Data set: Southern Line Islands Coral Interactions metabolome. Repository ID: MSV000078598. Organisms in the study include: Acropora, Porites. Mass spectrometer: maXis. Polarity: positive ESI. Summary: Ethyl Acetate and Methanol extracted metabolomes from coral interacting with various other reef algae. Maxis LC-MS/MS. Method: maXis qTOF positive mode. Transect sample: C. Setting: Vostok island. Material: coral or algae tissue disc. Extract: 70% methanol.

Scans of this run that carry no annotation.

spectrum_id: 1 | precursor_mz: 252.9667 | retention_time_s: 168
m/z (Th)     Abund
198.926      1000
216.945      596
200.944      390
204.914      343
128.008      336
190.921      336
230.928      336
216.922      308
125.077      267
234.948      253
218.959      247
236.933      247
164.988      240
220.936      178
205.903      171
218.935      171
192.001      137
178.925      130
191.913      103
237.930      89
79.078       82

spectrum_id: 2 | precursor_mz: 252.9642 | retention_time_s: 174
m/z (Th)     Abund
198.928      1000
234.949      689
137.960      351
138.974      322
177.917      259
137.918      253
200.916      241
185.082      236
218.941      236
125.095      230
178.928      224
156.984      213
180.914      213
128.955      207
210.917      207
168.985      201
165.897      195
216.938      195
134.945      184
140.924      184
217.926      184
121.967      167
221.108      161
219.112      155
193.903      144
234.983      144
219.056      138
211.047      126
235.022      109
235.942      69
216.896      63

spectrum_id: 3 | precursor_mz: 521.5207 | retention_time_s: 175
m/z (Th)     Abund
451.487      1000
420.357      446
445.902      446
442.475      427
507.498      400
453.991      391
480.472      382
498.485      373
444.525      364
502.926      364
472.159      354
285.159      336
386.082      336
508.000      336
447.888      327
392.337      318
413.266      300
460.503      300
465.844      255
424.476      164
508.041      164
499.268      136
354.924      127
440.326      118
376.900      91
462.966      73
493.535      55

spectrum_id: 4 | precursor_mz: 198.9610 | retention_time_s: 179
m/z (Th)     Abund
156.964      1000
138.955      734
157.965      417
158.971      410
116.973      331
145.958      331
134.945      317
98.961       309
140.964      302
139.952      288
120.949      266
132.959      266
176.979      245
122.949      237
107.074      216
141.961      216
116.936      209
174.983      187
156.892      43

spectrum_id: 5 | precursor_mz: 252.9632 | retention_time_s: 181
m/z (Th)     Abund
216.941      1000
198.928      589
201.927      411
234.992      411
217.943      387
235.945      387
186.930      379
156.976      355
183.938      355
235.923      331
234.950      306
164.963      290
199.916      290
209.886      290
111.080      258
85.919       250
183.914      242
148.945      234
134.945      226
180.916      194
168.925      185
201.116      185
212.916      137
95.099       81

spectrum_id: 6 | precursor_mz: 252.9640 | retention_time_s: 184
m/z (Th)     Abund
216.937      1000
198.929      574
252.965      533
182.927      443
225.118      434
235.248      434
142.953      410
169.894      369
199.927      344
151.083      336
235.932      336
236.939      328
174.991      303
178.914      303
217.947      303
235.957      303
218.930      295
184.970      279
234.949      279
158.930      271
179.922      271
200.933      254
124.004      229
212.916      180
146.967      148
131.949      115
199.157      115
176.997      107

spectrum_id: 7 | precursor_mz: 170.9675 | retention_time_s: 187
m/z (Th)     Abund
134.942      1000
116.932      537
96.944       463
88.958       447
152.102      423
156.969      382
111.044      374
115.974      350
140.954      350
154.943      276
145.991      268
125.984      260
54.056       252
97.962       244
152.955      203
134.993      138
103.075      122
117.000      122

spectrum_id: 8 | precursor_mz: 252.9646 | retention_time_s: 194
m/z (Th)     Abund
198.929      1000
234.951      933
101.981      418
214.942      321
173.931      285
116.981      273
149.103      267
218.926      260
118.019      255
155.027      242
170.962      242
199.933      236
216.940      236
176.939      224
152.955      218
200.927      218
217.935      212
204.908      200
232.943      182
212.963      164
128.912      158
208.936      151
155.916      97
200.071      97
194.913      48

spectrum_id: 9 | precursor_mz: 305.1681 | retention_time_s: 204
m/z (Th)     Abund
213.881      1000
238.919      1000
264.902      964
245.137      909
224.897      891
222.854      873
105.073      855
263.902      836
212.893      818
162.993      782
217.920      782
222.899      782
196.896      709
203.898      709
175.120      673
226.107      673
261.914      618
259.915      600
303.108      582
184.881      564
163.112      546
232.023      546
253.952      546
189.061      527
234.955      527
198.977      491
239.899      491
303.229      491
252.907      455
281.888      418
273.879      400
184.078      345
240.204      291
239.021      109

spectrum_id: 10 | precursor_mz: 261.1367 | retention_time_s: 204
m/z (Th)     Abund
198.932      1000
175.054      675
183.916      439
224.912      415
159.115      382
198.912      382
242.201      382
119.015      366
216.941      342
236.948      342
164.978      309
223.946      309
234.952      301
201.933      293
111.048      285
131.093      285
171.189      276
196.935      276
244.937      260
158.905      203
172.938      114

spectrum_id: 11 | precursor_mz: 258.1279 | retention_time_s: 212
m/z (Th)     Abund
240.112      1000
218.947      376
214.135      322
167.923      289
199.922      289
230.946      289
124.970      282
198.071      275
241.118      275
154.043      255
215.953      255
193.970      248
136.978      242
185.109      242
172.948      235
200.917      235
186.139      228
87.939       221
199.044      221
194.908      195
140.919      181
203.055      181
168.895      174
211.180      174
157.016      168
167.890      168
237.857      168
120.980      161
146.994      161
196.076      141
198.913      128
216.928      128

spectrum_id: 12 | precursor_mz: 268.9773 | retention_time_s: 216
m/z (Th)     Abund
266.975      1000
240.978      288
187.053      263
183.083      254
253.953      229
202.026      215
170.027      205
93.059       185
250.170      181
95.085       171
180.951      161
209.120      161
157.106      151
212.887      151
238.986      151
238.883      137
240.112      112
253.138      68

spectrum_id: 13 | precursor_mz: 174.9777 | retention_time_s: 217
m/z (Th)     Abund
116.931      1000
138.953      942
100.955      797
140.962      710
152.955      696
116.977      595
132.002      507
149.950      493
148.967      421
143.070      406
156.961      362
165.019      362
97.956       275

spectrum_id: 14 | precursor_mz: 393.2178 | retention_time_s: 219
m/z (Th)     Abund
149.022      1000
251.084      800
335.052      723
348.738      723
339.845      708
171.012      646
263.906      646
314.837      646
268.921      631
122.057      615
314.061      615
296.207      600
350.870      585
235.896      554
245.062      539
318.017      539
309.205      523
337.205      523
145.041      492
334.105      477
179.103      462
291.139      462
204.077      446
333.196      400
268.990      339
354.905      308
327.060      292

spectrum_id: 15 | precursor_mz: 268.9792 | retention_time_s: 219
m/z (Th)     Abund
268.976      1000
266.978      440
238.981      417
121.067      327
215.877      315
137.031      298
138.093      298
209.083      280
128.010      268
177.944      262
198.127      262
234.111      262
107.047      256
227.045      256
234.952      256
142.053      250
242.065      250
131.084      244
191.062      244
99.040       238
212.040      238
170.014      232
144.978      226
149.137      208
212.893      208
249.978      208
157.086      202
240.991      202
267.012      202
123.075      190
267.121      190
238.019      185
154.916      173
201.001      173
244.941      149
265.713      101

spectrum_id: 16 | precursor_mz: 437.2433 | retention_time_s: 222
m/z (Th)     Abund
437.237      1000
356.858      395
228.855      344
306.810      299
405.823      299
378.898      287
385.871      287
297.892      280
252.164      274
114.053      268
292.867      261
352.883      261
216.100      248
309.024      248
346.838      248
120.080      236
225.109      236
384.863      223
325.173      217
179.050      210
261.078      210
378.877      210
308.831      204
342.850      204
428.846      204
285.136      198
427.878      198
317.109      191
378.887      191
399.203      191
303.899      178
360.178      172
250.917      153
273.869      146
162.097      121
230.121      121

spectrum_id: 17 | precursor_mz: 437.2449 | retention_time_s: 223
m/z (Th)     Abund
257.981      1000
319.389      857
359.864      778
233.019      762
361.274      762
122.055      730
339.812      730
366.917      730
422.281      730
287.000      699
435.258      699
280.127      683
169.166      667
215.109      651
338.116      651
183.056      635
306.068      635
375.094      635
226.024      603
352.835      603
339.108      587
338.237      556
378.881      556
95.045       540
110.071      524
172.094      524
300.905      508
388.208      508
341.087      492
419.317      492
412.874      461
313.201      444
342.813      444
421.218      413
344.839      333
343.270      286

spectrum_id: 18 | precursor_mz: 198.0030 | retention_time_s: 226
m/z (Th)     Abund
138.965      1000
156.968      513
174.975      438
122.947      294
96.948       288
134.941      288
158.967      288
169.938      288
82.936       281
95.066       275
156.067      262
135.084      256
168.967      256
138.051      250
64.897       225
94.064       219
185.963      219
157.955      206
116.972      200
194.902      200
121.956      181
142.027      181
164.034      181
176.981      181
139.851      150
158.850      131
173.095      119

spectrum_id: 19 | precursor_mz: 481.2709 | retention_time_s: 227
m/z (Th)     Abund
155.040      1000
347.965      893
129.970      804
380.972      804
81.897       768
179.058      750
323.238      750
371.100      750
387.029      714
405.049      679
383.049      643
395.303      607
382.858      572
479.247      518
387.201      464
420.414      464
314.834      447
478.094      447
402.813      411
166.172      393
179.154      393
353.078      393
399.218      268
399.823      268
131.070      250
432.063      197
467.401      179

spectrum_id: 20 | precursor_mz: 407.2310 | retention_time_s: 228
m/z (Th)     Abund
368.860      1000
339.218      955
350.867      821
319.872      806
405.184      806
200.073      642
331.894      642
168.037      612
253.087      612
272.879      582
216.094      567
258.013      522
383.213      507
377.178      463
304.110      448
260.188      433
399.087      433
402.378      433
185.122      403
404.001      403
313.194      388
228.111      358
274.839      328
209.025      299
343.170      299
310.018      179
401.859      179
229.961      164

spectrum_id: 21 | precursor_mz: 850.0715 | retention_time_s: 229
m/z (Th)     Abund
808.023      1000
602.749      358
682.685      358
712.813      339
508.768      321
671.963      321
484.057      312
447.842      303
719.663      284
807.915      275
808.997      275
109.989      248
377.809      220
570.845      211
685.689      202
685.908      147
745.112      147
807.985      147

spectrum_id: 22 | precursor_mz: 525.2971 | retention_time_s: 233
m/z (Th)     Abund
391.080      1000
134.091      979
286.050      938
355.040      895
405.863      833
406.087      812
446.995      792
174.962      771
472.076      771
334.932      708
483.137      708
146.996      688
291.811      688
385.065      688
450.816      688
467.086      688
310.905      667
413.254      646
523.275      646
415.932      604
327.899      542
331.944      542
373.111      521
523.621      500
432.811      437
520.706      396
433.354      271
466.334      229

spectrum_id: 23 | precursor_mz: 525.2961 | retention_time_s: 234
m/z (Th)     Abund
525.289      1000
434.432      295
360.805      236
376.846      227
395.845      209
312.124      200
428.697      200
363.854      195
401.799      195
335.828      182
418.995      182
306.945      177
325.938      177
154.154      173
523.253      173
523.212      164
406.304      155
239.951      150
271.155      146
313.155      146
522.170      141
476.150      136
240.170      132
381.862      127
494.176      127
516.071      127
413.266      100
522.133      68
366.688      50

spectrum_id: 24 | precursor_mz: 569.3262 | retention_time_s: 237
m/z (Th)     Abund
71.005       1000
487.957      709
415.871      691
479.073      673
320.887      655
492.867      636
404.324      618
431.016      618
433.511      618
310.060      600
510.911      600
318.862      563
400.854      563
171.006      545
567.283      527
229.155      509
433.806      509
458.860      491
414.934      473
456.786      473
551.397      473
550.089      454
563.904      382
514.986      291
551.523      200
382.122      182

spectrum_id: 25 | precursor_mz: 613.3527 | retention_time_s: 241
m/z (Th)     Abund
353.878      1000
370.911      937
359.098      872
542.131      872
131.054      852
528.927      809
344.144      787
301.841      766
369.200      766
391.292      766
509.019      766
541.168      766
297.218      724
472.721      724
472.850      702
434.295      681
463.210      681
110.073      638
518.447      638
349.184      596
472.773      596
581.210      596
378.853      553
478.859      532
530.241      490
548.797      490
545.766      468
504.780      405
380.952      362
545.464      255
609.889      234
575.466      128

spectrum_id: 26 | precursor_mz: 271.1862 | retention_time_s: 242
m/z (Th)     Abund
226.160      1000
198.128      702
185.120      642
145.007      259
170.099      249
227.169      249
195.923      244
229.131      244
186.914      234
198.150      229
230.178      229
126.072      224
184.113      224
211.134      219
146.061      209
197.131      209
239.076      204
100.993      194
167.068      194
183.105      194
144.024      189
256.161      189
195.088      184
126.978      179
203.100      179
210.123      174
212.153      174
96.883       169
196.115      164
226.973      164
142.951      159
184.073      159
222.979      159
199.134      149
215.976      149
181.088      139

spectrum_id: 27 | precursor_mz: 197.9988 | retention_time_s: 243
m/z (Th)     Abund
138.950      1000
120.954      807
156.967      613
105.072      471
87.941       428
158.964      361
157.968      353
174.975      353
194.902      353
167.905      319
122.947      311
140.964      302
154.983      302
176.979      302
124.966      277
154.947      252
138.993      244
175.085      109

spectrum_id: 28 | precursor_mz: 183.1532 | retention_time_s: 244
m/z (Th)     Abund
101.947      1000
142.987      461
98.973       453
88.952       414
109.931      398
115.969      398
134.982      391
100.933      383
127.940      375
116.929      367
134.942      352
137.981      352
119.964      344
139.080      336
138.962      320
148.962      320
120.141      289
180.090      289
120.952      281
126.968      250
104.056      242
133.978      234
116.975      219
73.005       203
124.969      203
132.961      203
59.043       86
66.985       47

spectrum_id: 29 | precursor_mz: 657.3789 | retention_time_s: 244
m/z (Th)     Abund
402.238      1000
451.497      900
488.877      880
132.066      840
263.047      840
472.241      820
441.300      740
230.115      660
476.789      660
592.231      660
454.933      640
509.985      640
361.035      620
561.808      620
615.920      600
584.853      520
495.854      500
524.793      500
231.082      480
491.234      380
226.153      360
640.125      340
655.346      340
355.100      300

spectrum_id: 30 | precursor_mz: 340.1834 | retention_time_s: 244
m/z (Th)     Abund
114.095      1000
134.093      930
133.083      895
198.091      842
296.917      825
178.021      754
294.179      737
116.070      719
214.007      702
279.145      684
280.077      684
217.894      667
256.892      667
183.102      649
325.152      649
150.096      631
159.000      631
276.077      631
151.159      614
330.148      614
171.103      579
123.044      526
149.023      526
166.909      509
240.072      509
224.909      491
268.918      474
191.067      404
299.191      404
271.087      351
267.051      333
259.979      316
260.994      281

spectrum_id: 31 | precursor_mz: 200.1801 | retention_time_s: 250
m/z (Th)     Abund
138.954      1000
156.962      662
101.949      603
158.971      559
149.064      375
108.024      323
98.960       309
122.950      302
120.939      294
175.987      294
121.949      287
132.904      287
114.956      279
97.966       272
154.943      272
145.026      265
140.978      250
167.903      250
135.964      235
174.975      198
98.999       177
168.967      177
150.985      147
139.945      125
150.958      118

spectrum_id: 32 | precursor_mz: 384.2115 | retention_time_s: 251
m/z (Th)     Abund
205.131      1000
178.120      150
183.150      123
184.148      76
289.846      50
382.204      50
191.188      47
315.919      46
177.108      45
200.180      45
240.115      45
278.918      44
287.979      43
131.072      42
99.983       41

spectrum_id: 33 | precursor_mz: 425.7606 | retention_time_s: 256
m/z (Th)     Abund
295.902      1000
185.938      895
376.803      746
144.075      702
318.890      687
133.094      671
177.116      642
356.383      642
250.916      627
370.861      612
405.405      597
259.206      582
277.063      582
308.041      582
421.920      567
340.127      552
361.239      552
362.867      552
339.174      537
379.000      537
276.898      522
345.156      522
158.085      507
194.119      492
232.903      477
385.159      477
291.913      463
341.196      463
123.117      448
207.176      403
309.072      358
353.185      328
422.337      328

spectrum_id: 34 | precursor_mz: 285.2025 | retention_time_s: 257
m/z (Th)     Abund
185.119      1000
184.113      587
240.174      367
212.144      350
244.941      350
198.124      299
100.083      262
185.900      224
213.142      224
215.073      202
241.175      198
147.088      194
199.134      190
140.107      186
171.105      181
230.903      177
183.106      173
196.104      169
197.111      169
236.902      169
212.109      165
250.164      165
252.954      165
185.068      160
210.117      160
215.097      160
274.855      160
222.905      156
227.117      156
172.104      152
242.043      148
258.931      143
216.944      139
224.139      139
150.086      135
241.090      135

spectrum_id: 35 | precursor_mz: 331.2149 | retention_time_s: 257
m/z (Th)     Abund
331.211      1000
233.901      410
254.879      410
282.911      374
233.058      360
136.922      345
213.942      338
290.887      317
214.992      309
194.910      295
260.917      295
329.201      273
112.990      266
138.093      266
197.111      266
277.919      252
328.209      223
232.906      209
200.950      180
296.909      166

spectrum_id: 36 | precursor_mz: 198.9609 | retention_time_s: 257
m/z (Th)     Abund
138.952      1000
175.973      579
158.972      421
135.941      357
119.026      350
110.060      343
120.953      343
154.968      343
174.970      336
139.956      322
116.977      314
176.984      314
157.978      257
144.921      243
148.894      243
156.969      243
122.033      229
143.006      229
158.955      229
155.943      214
140.956      186
193.053      121

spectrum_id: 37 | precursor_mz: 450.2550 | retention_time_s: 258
m/z (Th)     Abund
155.099      1000
363.812      983
144.074      966
304.158      949
116.076      897
278.138      880
166.099      862
349.864      862
324.133      845
124.082      828
349.187      810
373.915      776
391.844      776
221.143      724
382.262      724
425.731      724
369.414      707
279.966      690
325.952      690
134.088      673
339.306      673
337.248      638
270.084      604
443.183      604
235.056      586
357.206      586
388.918      586
326.862      569
217.987      552
447.728      552
220.877      534
291.230      517
293.108      517
433.872      517
394.081      500
183.150      483

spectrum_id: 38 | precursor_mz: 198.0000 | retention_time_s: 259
m/z (Th)     Abund
156.964      1000
138.953      827
174.981      754
120.955      430
140.943      413
135.954      346
186.933      296
140.962      251
143.082      235
191.040      229
154.955      224
141.977      212
164.011      201
175.971      190
116.942      184
130.079      173
171.108      168
146.965      140
110.004      134
177.827      134
184.076      134
152.923      129
96.936       67

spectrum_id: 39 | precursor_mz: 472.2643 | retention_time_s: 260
m/z (Th)     Abund
388.855      1000
396.796      1000
313.219      963
394.986      909
340.858      891
133.088      854
374.173      836
436.999      800
177.114      782
376.035      782
166.096      763
201.125      745
120.080      727
245.103      727
469.248      690
178.116      672
252.148      672
383.084      672
413.266      672
451.175      672
323.152      655
379.323      655
413.873      655
223.157      636
222.994      618
374.084      618
364.857      600
430.897      600
456.246      600
217.101      582
172.109      563
365.656      563
441.120      563
257.246      545
452.318      545
411.964      527

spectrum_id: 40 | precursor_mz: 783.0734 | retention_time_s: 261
m/z (Th)     Abund
522.325      1000
670.235      384
189.053      361
769.217      353
643.265      346
203.052      338
201.139      331
552.866      331
778.054      331
621.673      323
383.189      278
567.625      271
570.768      271
719.823      256
465.771      248
572.829      241
776.392      241
549.226      233
650.737      233
704.040      233
370.099      226
477.380      226
523.339      226
538.814      226
567.274      226
655.687      218
778.492      211
254.155      203
277.100      195
633.194      195
737.930      195
397.058      188
546.892      188
629.748      188
675.925      180
646.722      165
